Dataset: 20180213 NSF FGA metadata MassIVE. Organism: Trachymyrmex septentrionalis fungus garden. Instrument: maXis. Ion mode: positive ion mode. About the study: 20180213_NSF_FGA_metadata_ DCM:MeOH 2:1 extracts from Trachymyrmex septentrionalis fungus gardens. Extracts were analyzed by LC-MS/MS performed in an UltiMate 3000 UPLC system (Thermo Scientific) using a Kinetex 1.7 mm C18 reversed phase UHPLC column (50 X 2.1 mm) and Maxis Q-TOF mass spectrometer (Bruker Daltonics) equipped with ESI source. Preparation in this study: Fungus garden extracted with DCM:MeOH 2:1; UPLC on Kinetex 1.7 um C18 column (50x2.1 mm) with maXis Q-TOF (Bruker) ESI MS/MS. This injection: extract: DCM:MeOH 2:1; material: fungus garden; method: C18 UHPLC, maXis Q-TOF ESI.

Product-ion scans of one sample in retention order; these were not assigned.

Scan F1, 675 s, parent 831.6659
701.5249;100,702.5363;46,831.6572;29,813.6504;24,589.4593;23,828.1362;23,700.5191;23,703.5350;18,439.2937;18,167.9583;17,195.0574;17,771.6221;16,675.5335;15,392.2911;15,490.0072;15,290.9678;14,631.4716;14,439.1770;14,421.2522;13,211.1101;13,598.4748;13,763.5825;13

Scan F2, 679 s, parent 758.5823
690.5991;100,691.5981;51,756.4896;22,692.6006;20,365.2239;13,755.5764;11,229.1163;11,712.5723;11,755.4658;10,325.1928;10,207.0552;10,275.2043;9,575.4247;9,185.0815;8,433.3261;8,565.5073;8,197.1227;7,235.1694;7,532.1923;7,479.3922;6,168.9957;6,256.1762;6

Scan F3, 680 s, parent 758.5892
690.5978;100,691.5974;65,757.0094;15,692.5880;13,756.4855;13,195.0022;11,180.0720;9,586.2783;8,565.5124;8,621.4649;7,184.0781;7,692.6276;7,164.0070;7,445.2117;7,712.5869;7,333.2152;6,335.2095;6,755.2097;6,711.5017;6,362.3212;6,756.6409;6,509.3547;6

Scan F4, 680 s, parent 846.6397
846.6449;100,843.6490;28,844.5695;16,845.0509;15,220.9548;12,605.4393;11,149.1345;11,844.0663;11,590.5218;10,444.4479;10,301.1766;9,462.9824;9,423.1324;8,775.5397;8,127.0857;7,604.5391;7,781.6045;7,707.2734;7,779.6732;7,188.9674;7,299.1048;7,462.3368;7

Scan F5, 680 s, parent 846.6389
846.6361;100,193.1038;10,236.0293;9,843.5378;9,715.5233;9,843.6518;8,265.1765;7,844.0636;7,724.8407;7,844.5374;7,842.7576;7,707.6325;7,617.5207;6,766.9904;6,519.2892;6,469.2585;6,300.1177;6,606.4471;6,435.3249;5,455.2655;5,781.6109;5,477.3126;5

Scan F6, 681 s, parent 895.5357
541.2203;100,542.2239;33,617.2341;14,456.1976;10,690.6002;9,222.9765;8,618.2368;8,300.0316;7,571.2800;7,317.1642;7,231.2148;7,615.2872;6,616.5192;6,829.6342;5,846.6823;5,316.0793;5,835.6448;5,171.0264;5,891.6066;5,879.4790;5,893.5414;5,597.4846;5

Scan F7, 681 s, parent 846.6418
846.6357;100,604.4683;13,734.4793;10,844.5517;10,337.2419;10,521.3191;9,660.4319;9,604.3806;9,665.6119;8,842.5466;8,788.6121;7,785.5893;7,266.9946;7,365.1850;6,845.0661;6,519.3785;6,445.3570;6,542.4635;6,714.4955;6,354.3234;5,844.0482;5,351.2116;5

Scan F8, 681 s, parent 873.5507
595.2596;100,873.5513;71,596.2618;46,535.2270;32,597.2580;32,594.2382;27,536.2570;23,153.0691;19,480.3454;17,594.0998;17,599.5087;17,533.2581;14,593.3123;14,370.3208;13,147.0491;13,870.5466;12,272.0258;11,524.4485;11,576.4825;11,769.5867;10,594.2817;10,575.5102;10

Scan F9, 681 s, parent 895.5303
541.2202;100,617.2369;41,542.2211;35,895.5373;32,585.2178;13,537.5663;10,503.2617;9,544.1976;9,616.1985;9,618.2404;9,399.3329;9,880.5364;8,892.7092;8,255.0190;8,691.6199;8,155.9653;7,228.0592;7,662.0226;7,839.6605;7,723.6024;7,326.9923;6,444.2573;6

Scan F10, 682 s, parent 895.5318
541.2223;100,542.2209;45,895.5217;35,618.2495;22,893.7535;18,617.2678;15,891.6974;12,248.1798;11,540.9662;11,450.9903;10,542.4026;10,527.2650;9,324.2787;9,549.3503;9,587.2294;9,238.9837;9,757.5592;8,543.2410;8,853.6140;8,893.3454;8,613.2487;8,545.0142;7

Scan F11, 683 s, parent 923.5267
645.2289;100,646.2398;35,923.5170;23,601.2583;12,596.2054;10,691.5419;7,509.3248;7,307.1528;7,627.2099;7,645.1628;7,919.0790;7,920.7380;6,864.5396;6,328.0952;6,595.1298;6,133.1021;6,740.3188;5,857.1249;5,629.2378;5,857.6785;5,287.0045;5,326.9593;5

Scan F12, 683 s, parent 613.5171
613.5166;100,531.9996;22,611.1869;21,565.4308;19,610.5936;17,152.1549;16,163.1481;15,529.5472;15,259.1630;11,222.0922;10,197.0473;10,610.6569;9,474.9313;8,534.5088;7,611.6419;7,539.2449;7,604.9369;6,587.2948;6,611.3886;6

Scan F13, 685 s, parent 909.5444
555.2275;100,909.5558;65,553.2221;37,538.2226;30,556.2399;28,597.5004;23,247.2416;23,554.2166;22,893.7089;20,613.2463;19,207.1454;18,540.2350;18,439.8033;18,527.2346;18,599.2313;17,631.2579;17,781.6036;17,505.3491;17,763.5170;17,867.6270;16,556.3191;16,629.2421;16

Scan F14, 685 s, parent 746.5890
678.6052;100,679.6119;63,743.5917;22,744.5274;12,744.5983;9,701.5861;8,744.8293;8,725.8188;8,393.3396;7,351.1586;6,680.6185;6,702.5942;6,681.2723;6,505.0012;6,700.5942;6,303.2290;6,659.5967;5,744.1661;5,213.9501;5,456.3298;5,615.3409;5,633.4410;5

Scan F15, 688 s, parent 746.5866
678.6013;100,679.6052;53,744.4994;12,680.6019;10,743.5329;6,681.6078;4,478.0559;4,418.2500;3,679.7047;3,195.0008;3,365.2366;3

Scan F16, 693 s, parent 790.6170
722.6196;100,723.6208;30,420.2603;12,724.6324;11,722.5461;7,120.9884;6,146.0201;5,216.9272;5,349.2765;5,197.0592;5,649.4927;5,396.3632;5,518.3042;5,362.2608;4,495.2088;4,176.0314;4,343.2260;4,538.3967;4,742.4312;4,189.0095;4,789.0797;4,512.9927;4

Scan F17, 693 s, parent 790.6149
722.6214;100,723.6248;75,724.6498;19,420.2702;15,725.6213;7,789.0902;5,120.9823;4,788.2249;4,787.6055;4,577.5109;4,340.2663;4,533.3743;4,583.4695;3,587.5986;3,788.5341;3,682.5880;3,786.6008;3,312.2206;3,788.6817;3,420.1719;3,688.3868;3,722.5097;3

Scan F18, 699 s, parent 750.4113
709.3815;100,711.3736;72,710.3801;60,747.5956;16,712.3793;12,181.1524;8,375.2118;8,678.5864;8,679.5972;7,512.1370;7,727.0098;7,638.9867;7,273.1454;7,707.6041;6,724.8544;6,746.6602;6,748.6020;6,566.4732;6,285.0353;6,679.4695;6,432.8672;5,695.3569;5

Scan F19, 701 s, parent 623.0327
623.0276;100,540.0041;65,558.0196;52,477.9888;25,393.9728;24,415.9826;22,289.9477;14,416.9533;13,228.0059;13,476.0046;13,619.3647;12,478.9703;12,353.9590;11,455.9738;11,538.0063;11,125.9932;10,327.9667;10,457.9735;10,515.3455;10,351.9631;10,332.9457;9,541.0179;9

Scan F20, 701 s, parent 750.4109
709.3776;100,711.3732;56,710.3856;56,712.3872;14,693.3474;11,748.6203;10,354.2400;8,747.5551;7,679.6268;7,282.2188;7,710.4876;6,725.4940;6,747.5921;6,457.7470;5,680.4643;5,523.2342;5,589.5007;5,161.1372;5,747.6528;5,263.2457;4,164.0004;4,709.4705;4

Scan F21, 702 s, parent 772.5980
704.6194;100,705.6135;74,195.0039;48,769.5889;25,360.2478;18,669.4043;17,397.3805;14,575.5242;13,662.4989;13,668.5459;12,354.9703;11,125.0943;11,523.8299;11,285.0103;10,489.3567;10,513.3523;10,511.2525;9,688.6177;9,579.5392;9,769.2383;9,632.9313;9,702.5929;9

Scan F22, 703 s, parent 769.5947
769.5979;100,704.6136;56,117.9611;19,513.3708;17,333.1857;16,195.0961;16,261.1310;16,427.2866;15,767.4936;15,767.8108;12,135.1153;12,571.2285;11,467.0143;11,604.5355;11,746.1689;11,767.5855;11,207.0057;10,713.5762;10,756.5480;10,628.9539;9,765.6400;9,489.3512;8

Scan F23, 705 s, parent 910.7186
553.2150;100,335.2238;47,554.2211;45,907.5240;43,629.2354;33,908.5183;29,597.4807;26,781.6240;25,554.2596;24,822.6326;21,630.2219;20,843.5667;20,313.2483;20,555.2264;19,740.5959;18,486.3611;18,516.3419;17,823.6314;17,782.5573;16,585.4905;16,821.6166;16,654.4619;16

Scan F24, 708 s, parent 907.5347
629.2395;100,553.2234;94,630.2327;43,554.2352;41,907.5245;40,554.2109;37,821.6171;32,822.6376;29,656.4962;20,891.6959;18,628.1970;14,525.2324;14,574.5025;12,555.2247;12,532.3823;11,781.6010;11,552.4569;11,165.1689;10,216.1467;10,903.6355;10,629.1700;9,892.6871;9

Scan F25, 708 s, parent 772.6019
704.6065;100,705.6136;33,705.6580;30,195.0031;18,210.0479;14,348.2545;12,471.2250;11,587.7115;11,727.6261;11,770.6058;11,632.6562;11,398.2553;11,184.0558;10,616.9324;10,302.9648;9,300.0694;9,381.2099;9,355.0764;9,663.4239;9,493.3995;9,727.9662;9,706.6073;9

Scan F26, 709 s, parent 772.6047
704.6147;100,705.6135;43,195.0072;10,706.6219;9,726.6025;8,161.1499;8,705.5270;7,728.5996;7,177.1330;6,315.2475;6,535.9125;6,542.1292;6,705.7528;6,314.1242;5,429.3253;5,707.6329;5,179.0670;5,309.1864;5,305.1953;5,285.0417;5,525.1061;4,703.4310;4

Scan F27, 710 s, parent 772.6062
704.6146;100,705.6143;44,706.6191;12,195.0063;10,184.0733;8,726.6187;5,708.5999;4,770.6664;4,686.5919;4,185.0752;4,184.0535;4,647.4350;4,706.6988;4,725.3464;3,770.4450;3,430.3621;3,770.3049;3,561.4324;3,660.3463;3,543.3810;3,489.3522;3,704.4990;3

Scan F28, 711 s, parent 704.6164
704.6227;100,701.5949;14,569.2383;13,567.2254;12,573.4697;9,362.9388;8,268.0568;8,538.9958;8,589.5299;8,287.0137;8,318.1119;8,305.1378;8,702.5991;8,219.0987;7,431.1070;7,607.3796;7,163.1120;7,371.1064;7,449.3505;7,189.1605;7,375.2902;7,441.1327;7

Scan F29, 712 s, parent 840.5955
704.6201;100,705.6337;28,159.1200;17,199.0339;13,705.3540;10,230.0531;10,563.3927;10,517.2497;10,707.5829;10,301.2037;9,562.4164;8,837.6796;8,562.2706;8,705.6754;8,706.6209;8,797.1234;8,754.4332;7,433.2702;7,803.0036;7,217.1042;7,137.0956;7,189.0124;6

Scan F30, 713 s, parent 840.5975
704.6179;100,705.6228;29,221.2298;14,518.2713;12,351.1552;11,706.6094;11,838.6750;10,120.0698;9,327.2329;9,657.3242;9,313.1324;8,583.4814;8,559.2586;8,575.3613;7,563.2391;7,398.2208;7,838.2645;7,840.5903;7,599.1912;6,838.5463;6,712.4238;5,805.7422;5

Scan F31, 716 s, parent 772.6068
704.6182;100,705.6175;44,195.0027;12,706.6184;9,703.6609;9,245.1093;6,107.0856;6,769.6579;6,301.2148;6,594.5425;5,279.1635;5,701.6592;5,705.3218;5,265.2610;5,732.5882;5,597.5333;5,705.7489;5,687.4800;5,577.5029;4,622.0352;4,704.6915;4,396.2267;4

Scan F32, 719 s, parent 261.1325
261.1296;100,246.1666;15,233.9102;14,259.1163;14,164.1124;12,170.9974;10,245.1621;9,113.1151;8,217.1011;8,188.0047;7,243.1217;5

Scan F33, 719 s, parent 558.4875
178.0860;100,179.0737;59,146.0623;47,147.0622;11,450.9979;7,178.1791;6,472.9550;6,555.5493;5,219.1413;5,555.8547;5,523.4430;5,545.4166;4,457.2925;4

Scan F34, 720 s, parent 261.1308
261.1296;100,202.1067;13,169.0908;8,245.1507;6,222.2299;6,232.8648;6,200.8426;4

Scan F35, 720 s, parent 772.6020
704.6116;100,184.0711;26,705.6318;23,362.1773;18,225.1098;18,705.9397;18,253.0868;18,769.6318;15,226.9559;15,501.0142;15,361.2364;14,741.4929;14,222.9731;13,537.0333;13,145.9696;12,216.8941;12,317.2067;12,454.3932;12,769.1757;12,649.3378;12,665.9622;11,451.3602;11

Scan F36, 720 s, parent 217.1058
217.1056;100,159.0927;15,171.0895;12,177.1015;12,200.1155;4

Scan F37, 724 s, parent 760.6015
692.6179;100,693.6160;52,195.0053;12,164.0060;10,756.9991;10,356.1223;8,757.5301;8,563.3671;7,694.6133;7,714.5966;7,622.5146;7,696.5959;6,323.2050;6,758.6771;6,348.2104;6,758.6031;6,185.0864;6,447.1998;6,691.4839;6,758.0385;6,476.1838;6,661.4556;6

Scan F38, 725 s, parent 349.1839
349.1840;100,275.1010;10,347.1787;8,290.1288;6,343.0378;6

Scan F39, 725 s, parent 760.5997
692.6168;100,693.6253;46,694.6178;10,757.0098;9,164.0094;9,622.4800;8,98.1080;8,195.0044;8,293.1662;8,589.5131;6,559.4343;6,599.5167;6,621.4721;6,690.5757;6,692.5313;5,335.2624;5,694.6759;5,719.4582;5,503.4203;5,566.5266;4,714.6229;4,240.0300;4

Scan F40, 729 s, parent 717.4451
717.4519;100,461.2106;95,195.0029;36,621.4803;31,573.4870;28,619.4813;24,437.2146;24,462.2202;23,142.9515;21,575.5073;18,95.0846;16,677.5750;16,715.6439;14,240.2398;13,439.3672;13,159.0944;13,148.9386;12,337.2733;12,313.2743;12,545.4751;12,315.2234;12,461.1547;11

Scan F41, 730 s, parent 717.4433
717.4340;100,573.4833;35,461.2005;26,575.4805;22,576.5023;17,109.1033;15,247.1671;14,437.2014;14,276.2242;13,621.4829;13,190.1644;11,142.9463;11,574.5121;11,649.2426;11,165.1587;10,284.8204;10,438.1974;9,597.3574;9,151.1437;9,305.2620;9,715.4658;9,323.9120;8

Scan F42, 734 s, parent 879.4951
286.9903;100,879.4941;59,304.9992;11,437.2074;8,877.4797;8,287.9829;8,226.9532;7,455.0545;7,200.9526;6,216.9206;6,708.4635;5,506.9203;5,336.9415;5,359.2684;5,438.2069;5,207.1152;5,404.9045;5,840.4695;4,601.3102;4,790.3699;4,306.0068;4,283.0150;4

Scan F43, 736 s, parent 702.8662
226.9515;100,561.4863;36,362.9264;19,158.9626;17,430.9144;10,184.0711;8,535.9902;8,562.4902;8,563.4840;7,133.1042;7,557.3512;7,649.6259;6,119.0867;6,321.8814;6,575.5179;6,95.0872;6,109.1125;5,211.1261;5,306.3541;5,410.2986;5,123.1159;5,170.9645;5

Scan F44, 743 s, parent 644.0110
644.0086;100,503.7775;15,394.7860;13,442.6978;12,485.6977;12,427.8366;12,224.8594;12,404.7253;11,397.2412;11,382.9777;10,543.9610;9,252.0372;9,266.8716;8,394.0303;8,317.7983;8,474.2495;7,393.3020;6,435.8777;5,297.8716;5,559.7370;5,622.0477;5

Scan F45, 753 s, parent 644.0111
644.0053;100,192.9305;18,387.8226;17,214.9142;15,639.9282;15,521.5162;14,378.8578;13,224.9435;13,311.1557;13,378.9387;13,307.8084;13,556.6512;13,622.0583;13,246.8711;12,326.8192;12,248.9046;12,457.0867;11,573.6251;11,362.8463;11,282.8915;10,320.8230;10,357.4397;10

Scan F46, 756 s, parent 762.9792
677.9601;100,721.9566;98,695.9820;36,739.9664;25,678.9707;23,722.9559;20,602.0211;17,540.0157;11,705.9984;11,539.9799;9,336.9563;8,603.0558;8,477.9973;8,546.9958;8,349.9431;8,320.8311;8,633.1293;7,693.9657;7,719.9551;7,613.9374;7,239.0887;7,349.8818;7

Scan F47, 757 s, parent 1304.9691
701.9625;100,711.9655;45,1304.9540;43,703.9634;36,702.9602;23,713.9786;20,622.0300;17,713.9351;15,683.9541;15,721.9461;9,841.5485;7,683.9207;7,171.1430;7,266.9155;7,685.9373;7,706.0139;6,708.0011;6,598.4828;6,1080.0989;6,282.8965;6,306.8559;6,1021.7819;6

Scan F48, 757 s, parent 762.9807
677.9600;100,721.9498;86,602.0215;59,695.9685;55,739.9557;31,540.0049;22,678.9610;15,722.9438;14,740.9525;13,693.9780;13,391.8866;10,705.9749;10,603.0217;9,370.8559;9,467.8909;9,622.0248;9,713.9655;9,696.9858;8,487.9054;8,161.0197;7,668.7601;7,518.0222;7

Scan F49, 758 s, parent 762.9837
677.9651;100,602.0192;60,721.9511;58,695.9680;46,739.9537;42,539.9995;26,622.0219;23,675.9563;18,722.9465;16,696.9747;15,678.9492;15,334.6955;13,617.9470;13,680.9695;13,722.9794;13,705.9867;12,248.8996;12,230.8823;12,246.8675;11,455.9918;11,693.9446;11,679.9762;10

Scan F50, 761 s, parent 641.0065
602.0219;100,475.2024;48,331.8470;47,606.6050;45,397.7883;37,536.6792;36,160.9625;34,431.7922;34,528.0833;31,479.2676;28,419.9924;28,231.0429;27,284.9211;25,428.8121;23,460.8406;23,486.6789;23,262.8944;22,580.6485;22,461.1230;22,337.8288;20,555.9678;20,316.9456;19

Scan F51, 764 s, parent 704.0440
644.0180;100,602.0280;43,555.1949;17,622.0317;16,645.0104;14,651.5133;13,282.9048;12,182.1302;11,526.0309;11,188.9281;10,632.3026;10,354.9089;10,383.7847;10,553.9432;10,603.0454;9,214.9101;9,464.9530;8,682.6340;8,562.6924;8,442.8384;8,620.5912;8,582.0233;7

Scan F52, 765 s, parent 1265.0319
644.0121;100,622.0294;17,645.0097;11,480.0133;7,924.6639;6,888.0262;6,887.2593;6,1200.6279;6,565.6357;6,508.8207;6,1178.6866;5,859.8820;5,338.9005;5,611.2390;5,687.1343;5,711.9542;5,781.9532;5,692.9679;5,749.9877;5,907.1843;4,649.0217;4,502.6922;4

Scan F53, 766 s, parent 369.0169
285.9445;100,308.9940;69,264.9915;59,100.9723;57,297.9954;54,259.9545;52,259.9291;52,289.1631;49,295.8697;49,199.9657;47,320.7632;46,290.9260;42,188.0023;40,194.8729;40,176.8921;39,143.9964;37,241.0464;35,332.9292;35,344.7250;35

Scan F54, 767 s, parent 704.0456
644.0122;100,622.0293;20,685.9741;16,643.9306;14,537.7863;14,602.0555;14,602.0134;12,622.7349;12,651.9851;12,328.3417;11,637.9620;11,639.9645;10,582.0032;10,437.9651;9,480.7734;8,610.5240;8,628.9637;8,646.1400;7,581.9674;7,641.2853;7,491.6973;7,678.9221;7

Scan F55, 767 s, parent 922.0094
922.0116;100,564.6747;23,622.0475;18,721.9489;17,268.8692;16,842.7392;15,315.8786;14,177.9835;14,579.3390;14,662.4910;14,175.0381;13,246.0736;13,540.1232;12,836.8344;12,336.9466;12,622.0220;12,883.7877;12,301.1339;12,230.8990;11,368.8824;11,705.9896;11,729.9403;11

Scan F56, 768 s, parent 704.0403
644.0159;100,645.0338;25,602.0375;23,562.1512;19,622.0246;18,685.9712;17,582.0140;17,375.9167;15,679.9826;15,603.0024;14,622.0990;12,626.6383;12,341.2323;11,576.9096;11,583.0228;11,676.9728;11,519.9993;10,542.8132;10,477.0198;10,623.0154;10,644.9355;9,240.0164;9

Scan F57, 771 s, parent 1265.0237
644.0181;100,622.0087;16,530.7182;16,823.7687;13,235.9883;11,714.9196;11,826.5378;11,632.6481;10,875.4489;10,713.9340;10,643.8828;9,603.5310;8,622.0604;8,711.8614;8,874.6013;8,1040.5314;8,596.6132;8,647.0201;8,1204.6318;8,554.5993;7,622.6339;7,650.7116;7

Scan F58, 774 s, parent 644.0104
644.0116;100,602.0280;35,582.0104;22,455.9951;16,393.8167;15,308.1409;14,595.0397;13,320.8139;13,269.9421;13,478.2265;12,553.9651;12,507.6547;11,617.9671;10,520.0168;9,398.9648;9,352.9379;9,608.7416;9,387.1072;8,622.0320;8,571.9741;8,473.9054;7,404.8545;7

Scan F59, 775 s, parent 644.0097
644.0125;100,602.0190;28,639.9690;12,558.6279;9,219.0116;8,509.0049;8,515.2275;8,625.0236;8,335.3792;7,454.7357;7,557.1582;7,499.9881;7,599.9398;7,520.9049;7,518.9831;7,592.7088;7,307.1982;7,391.9640;6,504.2563;6,451.7783;6,280.9954;6,537.5519;5

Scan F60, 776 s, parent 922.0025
922.0064;100,622.0299;29,711.9130;22,517.8686;21,253.8938;17,305.1789;17,315.8911;16,539.9880;16,246.8644;16,439.9365;15,737.9426;15,297.9149;14,713.9606;14,731.9506;13,540.6711;12,589.7026;12,729.9471;11,828.6183;11,603.6849;11,709.9036;11,644.0057;10,693.9015;10

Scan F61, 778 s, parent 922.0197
922.0149;100,729.9244;16,711.9384;16,297.0241;13,201.8842;11,622.0341;11,548.6398;11,301.1425;11,702.8009;10,694.1630;9,602.0278;9,303.1944;9,729.9918;8,498.0197;8,717.5842;8,623.0124;7,837.8819;7,441.8136;7,709.9555;7,300.1604;7,622.0100;7,488.4835;6

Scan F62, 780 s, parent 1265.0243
644.0086;100,622.0167;21,645.0164;20,501.7181;14,643.5667;13,551.6245;12,586.9858;10,511.1400;9,963.4296;9,773.5663;8,1043.3311;8,643.9120;8,504.8536;8,1119.3123;8,140.0827;8,552.7629;8,571.8564;8,1093.7126;8,1107.6226;7,646.0186;7,1146.6282;6,1100.2994;6

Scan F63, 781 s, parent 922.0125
922.0102;100,622.0292;32,729.9348;14,873.9271;11,230.8728;11,425.1553;10,624.0402;10,719.9343;10,717.9756;9,695.9448;9,847.5481;8,584.4549;7,792.9623;7,615.7441;7,726.9219;7,711.3925;7,409.7297;6,696.7229;6,786.5891;5,644.0007;4
